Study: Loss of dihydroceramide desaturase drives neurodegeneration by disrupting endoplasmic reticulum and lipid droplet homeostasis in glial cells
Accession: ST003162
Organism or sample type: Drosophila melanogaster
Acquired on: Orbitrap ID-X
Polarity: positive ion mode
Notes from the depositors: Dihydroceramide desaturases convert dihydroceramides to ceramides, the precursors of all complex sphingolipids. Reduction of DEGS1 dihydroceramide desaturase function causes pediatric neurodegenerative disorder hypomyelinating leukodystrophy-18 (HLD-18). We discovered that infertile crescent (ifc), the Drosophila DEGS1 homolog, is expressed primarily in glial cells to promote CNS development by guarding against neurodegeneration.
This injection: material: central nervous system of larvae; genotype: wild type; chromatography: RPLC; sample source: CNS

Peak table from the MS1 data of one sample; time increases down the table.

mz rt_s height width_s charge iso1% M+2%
1016.672 182 2.9e5 5 1 56 19
660.489 182 1.8e5 9 1 39 9
339.153 182 6.3e4 6 1 31 -
898.573 183 8.3e4 5 1 52 15
531.405 183 6.5e4 5 - - -
708.518 183 6.0e4 7 2 77 -
730.531 184 5.2e4 7 2 77 -
509.356 184 5.1e4 4 2 72 -
686.505 184 5.4e4 8 2 95 -
448.269 185 5.3e4 4 1 24 -
854.547 185 1.5e5 5 1 44 13
706.474 185 1.1e5 6 1 48 -
1000.678 185 6.1e4 4 1 60 24
664.492 185 6.0e4 8 1 34 -
616.463 186 2.6e5 10 1 33 7
464.814 186 1.2e5 5 2 50 -
540.411 186 1.1e5 8 - - -
956.651 186 1.1e5 5 1 69 20
810.521 187 2.2e5 6 1 45 15
662.448 187 2.5e5 5 1 40 8
562.395 187 5.4e4 6 1 35 -
487.343 188 5.3e4 4 - - -
531.407 188 8.6e4 2 - - -
452.277 188 5.5e4 5 1 26 -
603.341 188 5.1e4 4 1 42 33
572.437 189 3.3e5 9 1 30 6
766.495 189 3.0e5 6 1 38 12
912.625 189 2.8e5 4 1 55 18
390.322 189 1.3e5 5 1 25 -
595.345 189 9.0e4 5 - - -
575.430 189 6.5e4 5 1 34 -
905.524 189 6.4e4 4 1 52 -
589.446 189 5.5e4 5 1 29 -
442.801 190 1.3e5 4 2 52 -
408.368 190 1.0e5 5 1 27 -
327.253 190 6.8e4 4 1 25 -
611.319 190 5.7e4 4 1 33 -
518.369 190 7.0e4 6 - - -
861.497 191 1.2e5 5 1 47 -
567.293 191 8.4e4 5 1 37 -
750.500 191 6.9e4 5 1 46 -
924.791 191 2.1e5 282 - - -
551.319 191 1.8e5 5 1 32 -
384.192 191 6.5e4 5 1 26 -
305.168 192 3.8e5 5 1 19 6
845.523 193 8.2e4 5 - - -
474.343 193 7.8e4 5 1 29 -
796.577 193 6.0e4 5 - - -
452.395 193 6.0e4 6 - - -
494.324 193 2.2e5 5 1 30 -
507.293 193 2.7e5 4 1 29 6
523.267 193 7.0e4 4 - - -
802.500 194 7.3e4 5 - - -
572.416 194 6.2e4 3 1 31 -
866.620 194 6.0e4 5 1 60 -
515.424 195 5.5e4 14 1 43 -
799.551 195 3.7e5 5 1 18 -
817.471 195 2.5e5 5 1 42 -
801.497 195 1.6e5 5 - - -
496.421 195 7.1e4 5 1 27 -
823.552 195 5.3e4 5 - - -
468.390 195 2.5e5 8 - - -
463.267 196 2.1e5 5 1 32 -
528.390 196 9.7e4 4 1 30 -
512.416 196 1.9e5 7 - - -
779.526 196 9.3e4 4 - - -
757.471 197 2.5e5 5 1 46 13
822.594 197 1.1e5 5 1 50 -
592.372 197 6.3e4 4 - - -
556.442 197 1.0e5 6 - - -
531.408 197 7.0e4 2 - - -
469.393 197 6.9e4 8 - - -
513.419 198 6.4e4 6 - - -
423.332 198 6.0e4 6 - - -
470.348 198 4.8e4 5 - - -
600.468 198 6.0e4 6 1 39 -
424.363 198 2.1e5 12 1 32 -
484.363 198 1.3e5 5 1 25 -
419.240 198 1.3e5 5 1 23 -
680.425 198 6.3e4 4 1 34 -
636.399 198 6.0e4 5 1 39 -
370.259 199 1.1e5 5 1 32 -
708.519 199 7.9e4 2 - - -
691.463 199 4.9e4 4 - - -
735.500 199 1.6e5 5 - - -
778.567 199 1.8e5 5 1 51 -
520.340 199 1.1e5 5 1 32 -
709.522 199 7.9e4 4 - - -
764.552 199 7.4e4 5 - - -
332.316 200 5.8e4 7 - - -
379.305 200 1.2e5 8 1 25 -
396.332 201 2.6e5 9 1 27 -
527.055 201 5.6e4 5 - - -
267.172 201 5.4e4 5 - - -
918.775 201 4.9e4 63 - - -
1101.848 201 4.9e4 72 - - -
452.277 201 1.4e5 5 1 27 -
749.921 201 1.1e5 218 - - -
351.243 201 6.1e4 3 1 27 -
198.953 201 6.1e4 2 - - -
632.396 202 5.3e4 5 2 63 -
665.493 202 1.2e5 5 - - -
647.436 202 1.1e5 4 - - -
748.557 202 7.3e4 5 - - -
334.338 202 5.5e4 6 - - -
734.541 203 2.8e5 4 1 48 -
691.474 203 2.3e5 4 - - -
380.337 203 1.6e5 10 1 27 -
678.479 203 5.0e4 5 - - -
720.526 204 1.3e5 4 1 39 -
1116.721 204 6.2e4 54 - - -
648.439 204 5.9e4 4 - - -
665.509 204 4.8e4 3 - - -
352.306 204 8.3e4 8 - - -
335.279 204 1.3e5 7 1 23 -
620.475 205 1.8e5 6 - - -
946.773 205 1.6e5 494 - - -
771.903 205 1.1e5 298 - - -
704.531 206 1.1e5 4 - - -
291.253 206 4.8e4 9 - - -
424.342 206 2.1e5 6 1 29 -
603.410 206 3.2e5 4 1 36 8
676.499 206 1.8e5 4 1 40 -
925.885 206 8.5e4 172 - - -
634.452 206 7.7e4 6 - - -
621.479 206 6.3e4 3 - - -
690.515 207 3.0e5 5 1 42 -
647.448 207 2.0e5 4 - - -
621.470 207 1.6e5 5 - - -
258.279 207 8.4e4 8 1 28 -
336.311 207 6.5e4 5 - - -
1474.663 207 5.7e4 4 - - -
551.885 207 5.4e4 16 - - -
705.534 207 4.8e4 3 - - -
384.347 207 3.4e5 5 1 27 -
621.464 207 1.1e5 5 - - -
715.526 207 5.3e4 7 2 68 -
1336.649 208 4.9e4 12 - - -
1145.812 208 7.1e4 230 - - -
704.863 208 2.6e5 171 - - -
577.437 208 1.3e5 5 - - -
582.369 209 4.1e5 6 - - -
560.388 209 2.6e5 4 1 21 -
1100.754 209 1.5e5 220 - - -
1298.700 209 7.8e4 177 - - -
672.002 209 5.8e4 6 - - -
528.899 209 3.3e5 215 - - -
453.221 209 1.7e5 5 1 41 -
880.827 209 1.6e5 144 - - -
1078.772 209 1.3e5 174 - - -
550.869 209 5.2e4 27 - - -
603.421 210 1.9e5 4 - - -
647.492 210 1.6e5 3 - - -
660.505 210 1.3e5 4 1 38 -
590.426 210 9.7e4 4 1 41 -
599.338 210 8.8e4 5 - - -
583.372 210 7.4e4 4 - - -
806.584 210 6.0e4 9 - - -
632.473 210 2.0e5 5 1 42 -
1144.718 210 6.9e4 283 - - -
478.293 211 1.3e5 4 1 27 -
1123.830 211 8.0e4 82 - - -
198.953 211 6.8e4 15 - - -
902.809 211 2.1e5 198 - - -
762.557 212 7.9e4 11 1 60 -
1321.776 212 6.1e4 69 - - -
547.403 212 5.7e4 4 - - -
969.849 213 9.0e4 15 - - -
1056.791 213 7.0e4 139 - - -
1122.736 213 1.1e5 247 - - -
947.867 213 1.1e5 259 - - -
588.447 213 2.9e5 4 1 36 -
616.478 213 2.0e5 3 1 45 -
559.395 213 1.9e5 5 - - -
546.400 213 1.6e5 6 - - -
598.453 213 1.3e5 6 1 37 -
369.200 213 9.4e4 5 - - -
403.233 213 8.2e4 4 - - -
520.340 214 1.2e5 5 - - -
222.029 214 7.3e4 146 - - -
352.321 214 5.7e4 3 - - -
719.534 214 6.1e4 8 - - -
560.442 215 1.2e5 6 - - -
718.531 216 1.6e5 7 - - -
372.347 216 9.3e4 4 1 25 -
510.291 216 2.4e5 5 1 17 -
529.384 216 6.6e4 4 - - -
359.207 216 1.6e5 4 1 17 -
562.395 216 7.8e4 4 - - -
354.337 216 6.5e4 4 - - -
530.405 216 6.3e4 4 - - -
572.452 217 3.2e5 5 1 33 -
502.374 217 2.1e5 5 1 29 -
515.369 217 1.5e5 5 - - -
397.993 217 1.1e5 292 - - -
1276.718 217 8.9e4 155 - - -
1254.736 217 8.8e4 112 - - -
786.477 217 6.2e4 5 - - -
417.405 217 6.0e4 5 - - -
1299.794 217 5.1e4 43 - - -
453.221 217 1.7e5 4 - - -
573.957 217 8.6e4 147 - - -
511.286 217 5.2e4 5 - - -
674.505 218 2.0e5 9 1 45 -
488.341 219 1.7e5 2 - - -
444.310 219 1.5e5 5 - - -
742.450 219 1.2e5 5 1 56 50
531.409 219 5.3e4 4 - - -
451.294 220 5.4e4 6 - - -
357.300 220 5.4e4 10 - - -
465.261 220 3.1e5 6 1 28 9
630.479 220 2.8e5 11 - - -
458.348 220 2.2e5 6 - - -
445.354 220 6.9e4 3 - - -
315.180 220 3.7e5 5 1 20 -
471.342 220 7.6e4 5 - - -
459.351 221 7.1e4 5 - - -
444.353 222 1.8e5 2 1 14 -
631.482 222 8.8e4 12 1 30 -
486.379 222 8.1e4 4 1 22 -
277.216 222 7.9e4 10 - - -
417.332 222 5.2e4 9 - - -
472.390 222 1.2e5 5 - - -
233.190 222 6.9e4 9 - - -
698.424 223 2.1e5 5 1 35 38
414.321 223 9.8e4 7 1 30 -
442.353 223 5.8e4 5 1 33 -
426.322 223 1.0e5 6 - - -
395.277 223 6.9e4 6 - - -
373.295 224 1.1e5 8 1 30 -
390.321 224 7.7e4 6 1 36 -
421.235 224 1.4e5 5 1 28 -
478.293 225 1.6e5 5 1 30 -
586.452 226 3.7e5 12 - - -
330.337 226 3.0e5 7 - - -
361.235 226 1.5e5 5 - - -
524.298 226 6.4e4 6 1 34 -
427.316 226 5.3e4 5 - - -
614.484 226 5.2e4 12 - - -
314.342 226 4.8e4 7 - - -
339.253 226 9.1e4 5 1 22 -
377.209 226 4.9e4 5 - - -
654.398 226 3.1e5 5 1 34 30
382.295 226 1.2e5 5 - - -
426.358 227 3.9e5 6 1 29 -
412.342 227 2.4e5 5 1 32 -
587.456 227 1.2e5 11 1 24 -
641.897 227 1.0e5 9 - - -
440.373 227 7.2e4 5 1 28 -
331.340 227 7.2e4 7 - - -
592.327 228 7.9e4 5 1 40 -
1280.781 228 1.3e5 9 1 40 13
427.265 229 1.6e5 8 3 84 -
1279.778 229 1.7e5 9 - - -
570.458 229 6.8e4 14 - - -
610.372 230 3.8e5 5 1 33 29
363.220 230 1.1e5 5 1 19 -
543.430 231 1.3e5 13 1 19 -
319.184 231 5.6e4 7 1 27 -
638.403 231 4.8e4 5 1 43 -
335.133 232 4.9e4 9 - - -
566.346 235 3.4e5 5 1 34 36
526.431 235 1.2e5 14 - - -
594.377 235 6.9e4 5 1 30 30
898.610 235 5.9e4 7 1 50 -
854.584 237 6.9e4 7 - - -
732.476 237 5.7e4 22 - - -
595.318 237 7.2e4 6 1 31 -
355.284 238 2.2e5 5 1 21 -
482.405 238 2.0e5 12 1 26 -
417.405 238 1.2e5 5 1 27 -
372.347 239 2.8e5 6 1 23 -
522.319 239 2.3e5 5 1 30 30
354.337 239 2.3e5 6 1 24 -
550.351 239 8.8e4 5 1 34 31
810.557 241 9.4e4 7 - - -
656.494 242 6.9e4 11 - - -
410.348 242 3.4e5 13 - - -
438.379 242 3.1e5 13 1 26 5
506.324 243 9.7e4 5 1 30 27
393.321 243 9.0e4 12 1 24 -
478.293 243 1.1e5 5 1 26 31
411.351 244 8.3e4 12 - - -
515.261 244 5.2e4 6 1 32 -
766.531 245 1.2e5 7 1 49 16
560.379 246 4.7e4 6 1 32 -
349.295 246 1.2e5 12 - - -
366.321 247 1.0e5 13 1 21 -
731.974 247 6.8e4 28 1 40 -
462.298 247 6.1e4 5 1 30 29
394.353 248 3.1e5 13 1 25 3
390.322 248 1.1e5 5 1 21 -
722.505 249 1.7e5 7 1 40 12
373.295 249 8.5e4 5 - - -
395.277 249 5.6e4 5 1 27 -
350.327 250 8.6e4 12 1 19 -
402.358 251 2.6e5 7 1 26 3
399.358 251 1.3e5 6 1 25 -
305.269 251 6.1e4 12 1 19 -
678.479 253 1.9e5 7 1 39 11
634.374 255 1.5e5 6 1 46 12
564.296 255 8.3e4 6 1 44 -
648.390 255 5.6e4 5 1 39 -
592.327 256 2.6e5 5 1 36 10
620.358 256 5.5e4 5 1 43 -
547.269 256 5.3e4 5 1 32 -
372.347 257 6.8e4 7 1 26 -
634.453 258 2.3e5 7 1 36 9
496.340 258 2.1e5 6 1 28 -
732.547 258 5.3e4 25 - - -
253.239 260 9.1e4 11 - - -
850.542 262 3.6e5 6 1 48 13
425.775 262 1.9e5 6 2 48 -
688.521 262 7.9e4 24 - - -
522.355 262 6.7e4 6 1 33 -
590.426 262 2.4e5 8 1 37 8
225.207 264 1.9e5 15 - - -
621.333 265 5.3e4 5 1 34 -
546.400 267 2.5e5 7 1 32 6
644.494 267 1.1e5 27 1 37 -
574.431 267 5.4e4 7 1 35 -
601.472 270 5.2e4 27 1 20 -
600.468 271 1.7e5 27 - - -
530.405 272 7.8e4 7 - - -
454.293 272 4.0e5 6 1 23 4
502.374 273 2.0e5 7 1 29 4
531.408 274 4.9e4 8 - - -
556.442 275 2.0e5 29 - - -
428.373 275 7.2e4 9 - - -
480.309 277 1.6e5 6 1 25 4
557.445 277 6.6e4 29 - - -
452.395 278 1.5e5 31 - - -
486.379 278 9.1e4 8 1 33 -
458.348 278 9.7e4 11 - - -
676.463 280 5.2e4 5 1 36 -
512.416 281 2.5e5 30 1 30 6
531.408 281 7.8e4 2 - - -
363.311 281 6.9e4 30 1 23 -
442.353 281 5.2e4 8 1 26 -
408.368 283 1.7e5 32 - - -
540.447 283 6.0e4 40 - - -
522.356 284 1.6e5 6 1 30 9
468.390 286 2.6e5 30 1 30 4
632.437 288 6.0e4 6 1 35 -
746.563 288 6.4e4 27 1 44 -
531.408 289 1.6e5 2 - - -
496.421 289 1.3e5 28 1 29 -
576.466 289 1.1e5 2 - - -
618.513 289 7.0e4 1 - - -
732.552 289 4.8e4 2 - - -
702.536 290 9.8e4 26 - - -
776.573 290 5.7e4 6 1 41 -
428.374 291 9.4e4 10 1 28 -
464.340 291 2.8e5 5 - - -
422.294 292 2.0e5 5 1 26 7
478.356 292 1.8e5 5 1 29 6
450.325 292 6.9e4 5 1 27 -
425.367 292 4.8e4 30 - - -
850.542 292 1.3e5 6 1 52 -
425.775 292 5.5e4 5 2 52 -
465.344 293 7.0e4 5 - - -
424.363 293 1.8e5 30 - - -
630.382 294 2.1e5 7 1 38 10
574.320 294 3.7e5 7 1 35 6
557.293 294 2.0e5 7 1 36 8
658.413 295 2.3e5 6 1 48 9
732.547 295 7.7e4 6 1 44 9
588.411 297 5.4e4 6 1 36 -
360.363 297 2.7e5 8 1 25 -
480.309 298 3.8e5 6 1 24 4
380.337 298 6.2e4 32 - - -
688.521 301 1.3e5 6 - - -
614.484 301 2.5e5 26 1 34 8
658.510 301 1.6e5 26 1 41 -
644.494 304 1.8e5 6 1 32 8
571.461 305 1.1e5 25 - - -
570.458 307 3.5e5 26 - - -
531.408 307 2.0e5 2 - - -
576.466 307 1.4e5 2 - - -
732.553 307 1.2e5 2 - - -
518.339 308 5.6e4 6 1 28 -
475.297 308 3.2e5 6 1 31 5
520.355 308 2.6e5 6 1 33 8
492.324 309 2.0e5 6 1 30 7
562.402 309 1.8e5 6 1 36 9
576.418 309 1.4e5 6 1 40 9
663.523 309 6.3e4 7 1 46 -
600.468 310 2.0e5 6 1 31 6
336.326 310 9.8e4 7 1 24 -
527.435 310 1.3e5 27 1 20 -
554.463 312 9.2e4 25 - - -
556.442 315 2.3e5 6 1 33 6
510.436 315 2.1e5 26 - - -
511.440 318 6.5e4 24 - - -
512.416 320 2.2e5 6 1 28 6
462.379 320 6.1e4 6 1 26 -
540.447 320 5.5e4 8 1 30 -
438.379 322 3.8e5 26 - - -
466.410 322 3.3e5 26 1 27 -
421.352 322 9.5e4 26 - - -
